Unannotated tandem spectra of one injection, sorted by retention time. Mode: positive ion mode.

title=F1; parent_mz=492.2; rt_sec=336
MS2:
492.2 <100>;
288.9 <7>;
347.7 <5>;
413.3 <5>;
257.1 <4>;
375.3 <4>;
436.9 <4>;
485.2 <3>;
342.4 <3>;
378.2 <3>;
401.0 <3>;
450.2 <3>;
189.1 <3>;
328.2 <3>;
468.4 <3>;
488.8 <3>;
262.2 <3>;
336.9 <3>;
418.2 <3>;
484.4 <3>;
333.0 <3>;
338.9 <3>;
369.8 <3>;
376.9 <3>;
407.6 <3>;
327.2 <3>;
359.2 <3>;
425.5 <3>
//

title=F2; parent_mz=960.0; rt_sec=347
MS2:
960.0 <100>;
795.1 <10>;
861.7 <8>;
805.0 <8>;
682.7 <8>;
489.2 <7>;
350.9 <7>;
148.1 <7>;
789.8 <7>;
792.3 <7>;
227.0 <6>;
687.2 <6>;
692.9 <6>;
708.9 <6>;
915.0 <6>;
810.6 <6>;
943.0 <6>;
957.6 <6>;
613.0 <6>;
778.8 <6>;
793.1 <6>;
820.9 <6>;
959.6 <6>;
437.0 <6>;
602.3 <6>;
756.9 <6>;
836.1 <6>;
841.9 <6>
//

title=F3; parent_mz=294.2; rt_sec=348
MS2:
294.2 <100>;
219.1 <58>;
274.1 <24>;
274.6 <16>;
214.1 <14>;
275.1 <14>;
264.7 <10>;
237.0 <8>;
145.7 <8>;
245.1 <8>;
283.1 <8>;
261.2 <7>;
105.1 <7>;
205.1 <7>;
255.7 <7>;
265.1 <7>;
207.1 <7>;
211.1 <7>;
223.1 <7>;
160.1 <7>;
232.1 <7>;
74.5 <7>;
230.6 <7>;
126.1 <6>;
204.9 <6>;
219.1 <6>;
220.1 <6>;
247.6 <6>
//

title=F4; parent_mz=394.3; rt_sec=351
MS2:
394.3 <100>;
392.3 <11>;
352.1 <7>;
265.1 <6>;
236.6 <6>;
308.2 <6>;
328.1 <6>;
163.0 <6>;
77.0 <6>;
334.0 <6>;
232.9 <6>;
267.2 <6>;
231.1 <5>;
310.9 <5>;
336.5 <5>;
224.1 <5>;
355.7 <5>;
328.9 <5>;
354.9 <5>;
341.3 <5>;
287.1 <5>;
394.2 <5>;
360.3 <5>;
281.2 <5>;
300.0 <5>;
394.2 <5>;
255.0 <4>;
271.1 <4>
//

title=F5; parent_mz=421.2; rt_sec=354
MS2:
421.2 <100>;
149.0 <15>;
288.9 <13>;
321.1 <10>;
421.2 <10>;
418.2 <9>;
377.5 <9>;
421.0 <9>;
213.1 <9>;
400.2 <8>;
370.2 <8>;
338.0 <8>;
264.1 <8>;
421.1 <8>;
377.5 <7>;
382.3 <7>;
400.9 <7>;
123.9 <7>;
141.1 <7>;
235.7 <7>;
356.6 <7>;
382.0 <7>;
203.0 <7>;
250.2 <7>;
291.2 <7>;
282.2 <7>;
355.9 <7>;
362.2 <7>
//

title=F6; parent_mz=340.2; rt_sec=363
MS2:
226.1 <100>;
340.2 <16>;
195.1 <10>;
299.2 <10>;
292.9 <9>;
338.3 <9>;
163.1 <8>;
300.2 <8>;
92.5 <7>;
49.0 <7>;
340.4 <7>;
317.2 <7>;
277.0 <6>;
182.1 <6>;
73.7 <6>;
275.0 <6>;
327.2 <6>;
137.0 <6>;
240.2 <6>;
127.1 <6>;
309.3 <6>;
296.9 <6>;
338.1 <6>;
326.7 <5>;
108.0 <5>;
277.1 <5>;
212.9 <5>;
178.1 <5>
//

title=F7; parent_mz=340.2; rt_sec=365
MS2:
226.1 <100>;
340.2 <36>;
299.2 <23>;
241.1 <20>;
292.9 <16>;
289.1 <14>;
320.1 <13>;
260.0 <12>;
186.1 <12>;
279.0 <11>;
300.9 <11>;
101.0 <11>;
165.2 <11>;
64.5 <11>;
119.1 <11>;
195.1 <11>;
256.0 <11>;
294.5 <11>;
309.0 <11>;
168.0 <10>;
281.3 <10>;
89.3 <10>;
91.7 <10>;
298.0 <10>;
319.7 <10>;
163.1 <10>;
234.2 <10>;
285.0 <10>
//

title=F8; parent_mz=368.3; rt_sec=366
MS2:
368.3 <100>;
354.3 <17>;
313.8 <13>;
111.1 <13>;
258.3 <12>;
345.2 <12>;
121.1 <11>;
230.0 <11>;
215.8 <11>;
137.1 <10>;
307.9 <10>;
210.2 <10>;
257.1 <10>;
294.7 <9>;
366.1 <9>;
135.1 <9>;
272.6 <9>;
292.3 <9>;
348.8 <9>;
355.3 <9>;
224.1 <9>;
229.0 <9>;
293.2 <9>;
300.6 <9>;
253.1 <8>;
324.1 <8>;
175.2 <8>;
366.2 <8>
//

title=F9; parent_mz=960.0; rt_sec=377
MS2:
960.0 <100>;
838.2 <4>;
156.4 <4>;
717.7 <4>;
870.9 <4>;
217.1 <4>;
863.6 <4>;
906.7 <4>;
337.2 <4>;
876.7 <4>;
894.9 <4>;
754.8 <3>;
698.0 <3>;
834.8 <3>;
598.5 <3>;
822.8 <3>;
850.9 <3>;
297.2 <3>;
886.1 <3>;
65.0 <3>;
150.0 <3>;
233.1 <3>;
891.5 <3>;
895.0 <3>;
924.0 <3>;
926.6 <3>;
498.8 <3>;
665.8 <3>
//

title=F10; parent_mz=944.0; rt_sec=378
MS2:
944.0 <100>;
318.6 <11>;
629.9 <11>;
880.1 <11>;
828.3 <10>;
860.0 <10>;
658.4 <9>;
877.2 <9>;
382.2 <9>;
601.9 <9>;
117.0 <8>;
227.0 <8>;
535.4 <8>;
710.1 <8>;
854.7 <8>;
871.2 <8>;
538.8 <8>;
940.5 <8>;
655.4 <7>;
705.4 <7>;
714.8 <7>;
752.4 <7>;
908.6 <7>;
924.6 <7>;
330.1 <7>;
661.1 <7>;
769.5 <7>;
891.6 <7>
//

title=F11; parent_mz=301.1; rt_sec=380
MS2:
301.1 <100>;
258.9 <13>;
208.7 <9>;
220.9 <9>;
197.6 <9>;
259.1 <8>;
301.2 <8>;
222.1 <8>;
279.6 <8>;
204.0 <8>;
291.2 <8>;
257.0 <8>;
280.9 <8>;
251.9 <8>;
274.4 <8>;
174.6 <7>;
216.4 <7>;
222.0 <7>;
238.9 <7>;
299.1 <7>;
190.1 <7>;
169.9 <7>;
258.1 <7>;
173.1 <7>;
239.1 <7>;
248.9 <7>;
253.9 <7>;
282.2 <7>
//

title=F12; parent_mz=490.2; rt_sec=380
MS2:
490.2 <100>;
487.3 <25>;
290.2 <12>;
431.1 <12>;
105.8 <11>;
309.3 <11>;
385.9 <11>;
383.2 <10>;
358.0 <10>;
109.0 <10>;
239.1 <10>;
297.4 <9>;
308.2 <9>;
357.9 <9>;
333.4 <9>;
424.2 <9>;
365.9 <9>;
365.1 <9>;
446.9 <9>;
205.1 <8>;
273.1 <8>;
407.2 <8>;
460.6 <8>;
302.0 <8>;
312.1 <8>;
376.9 <8>;
419.2 <8>;
342.1 <8>
//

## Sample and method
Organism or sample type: Cyanobacteria
Instrument: maXis
Preparation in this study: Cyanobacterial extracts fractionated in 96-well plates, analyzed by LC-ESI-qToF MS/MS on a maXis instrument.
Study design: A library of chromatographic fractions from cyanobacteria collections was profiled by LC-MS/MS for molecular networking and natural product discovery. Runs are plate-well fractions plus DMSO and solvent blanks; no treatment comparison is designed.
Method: LC-ESI-qToF MS/MS, maXis
Project: Cyanobacteria
Accession: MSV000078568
